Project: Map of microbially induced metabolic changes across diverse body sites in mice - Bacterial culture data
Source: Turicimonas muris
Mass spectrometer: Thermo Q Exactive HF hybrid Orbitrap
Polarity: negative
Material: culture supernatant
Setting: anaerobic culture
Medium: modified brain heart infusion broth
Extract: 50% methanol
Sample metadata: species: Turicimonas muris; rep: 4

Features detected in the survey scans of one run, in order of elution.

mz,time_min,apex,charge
634.322,6.25,1.3e4,1
293.149,6.26,6.0e4,1
361.136,6.26,1.5e4,-
219.983,6.26,1.3e4,-
112.963,6.27,6.6e4,-
146.907,6.27,8.9e3,-
190.976,6.27,8.2e3,-
112.976,6.28,1.8e4,-
190.841,6.28,1.1e4,-
181.877,6.28,7.6e3,-
331.126,6.29,2.6e4,-
374.930,6.29,2.2e4,-
442.918,6.29,1.6e4,-
234.831,6.29,1.0e4,-
399.113,6.29,8.9e3,-
360.175,6.29,8.3e3,-
540.818,6.29,7.8e3,-
123.911,6.30,3.7e4,-
129.975,6.30,3.4e4,-
398.885,6.30,1.4e4,-
165.902,6.30,1.2e4,-
181.881,6.30,1.1e4,-
425.202,6.30,1.1e4,-
125.963,6.30,8.3e3,-
259.915,6.30,8.1e3,-
112.993,6.31,2.5e4,-
112.975,6.31,2.2e4,-
314.134,6.31,2.0e4,-
112.665,6.31,1.1e4,-
113.307,6.31,1.0e4,-
112.977,6.32,2.0e4,-
327.902,6.32,9.0e3,-
358.957,6.33,6.8e4,-
478.850,6.33,4.5e4,-
256.919,6.33,2.3e4,-
359.182,6.33,2.3e4,-
324.906,6.33,2.2e4,-
316.165,6.33,1.5e4,-
423.944,6.33,1.3e4,-
578.892,6.33,1.2e4,-
469.898,6.34,2.6e4,1
562.918,6.34,1.9e4,-
360.972,6.34,1.7e4,-
179.879,6.34,1.5e4,-
344.217,6.34,1.3e4,-
439.918,6.34,9.6e3,-
453.924,6.36,6.0e4,-
724.869,6.36,4.2e4,-
426.944,6.36,4.2e4,-
494.931,6.36,2.7e4,-
614.824,6.36,2.7e4,-
534.064,6.36,2.5e4,-
355.957,6.36,2.2e4,-
327.905,6.36,2.1e4,-
605.872,6.36,1.6e4,1
235.119,6.36,1.6e4,-
224.998,6.36,1.6e4,-
734.824,6.36,1.3e4,-
562.140,6.36,1.2e4,-
463.879,6.36,1.2e4,-
409.309,6.36,8.4e3,-
664.869,6.36,8.1e3,-
300.118,6.36,8.1e3,-
367.905,6.37,2.1e4,-
394.194,6.37,1.6e4,-
510.905,6.37,1.5e4,-
333.936,6.37,8.3e3,-
530.863,6.38,6.9e4,1
279.108,6.38,5.7e4,1
334.918,6.38,4.1e4,-
740.843,6.38,3.5e4,-
488.059,6.38,2.9e4,-
151.996,6.38,2.8e4,-
392.894,6.38,2.5e4,-
292.985,6.38,2.5e4,-
422.936,6.38,1.8e4,-
146.908,6.38,1.5e4,-
423.944,6.38,1.4e4,-
220.964,6.38,1.1e4,-
491.931,6.38,1.0e4,-
693.231,6.38,8.8e3,-
732.856,6.38,8.4e3,-
484.868,6.39,7.9e4,-
598.850,6.39,4.4e4,1
426.166,6.39,4.4e4,1
557.257,6.39,3.5e4,1
328.902,6.39,3.3e4,-
546.837,6.39,3.3e4,-
688.830,6.39,3.0e4,-
666.838,6.39,2.9e4,-
331.001,6.39,2.4e4,-
152.977,6.39,1.7e4,-
682.811,6.39,1.7e4,-
556.046,6.39,1.5e4,-
330.897,6.39,1.3e4,-
234.100,6.39,1.0e4,-
630.905,6.39,9.9e3,-
624.033,6.39,9.5e3,-
371.899,6.39,9.2e3,-
113.302,6.39,8.3e3,-
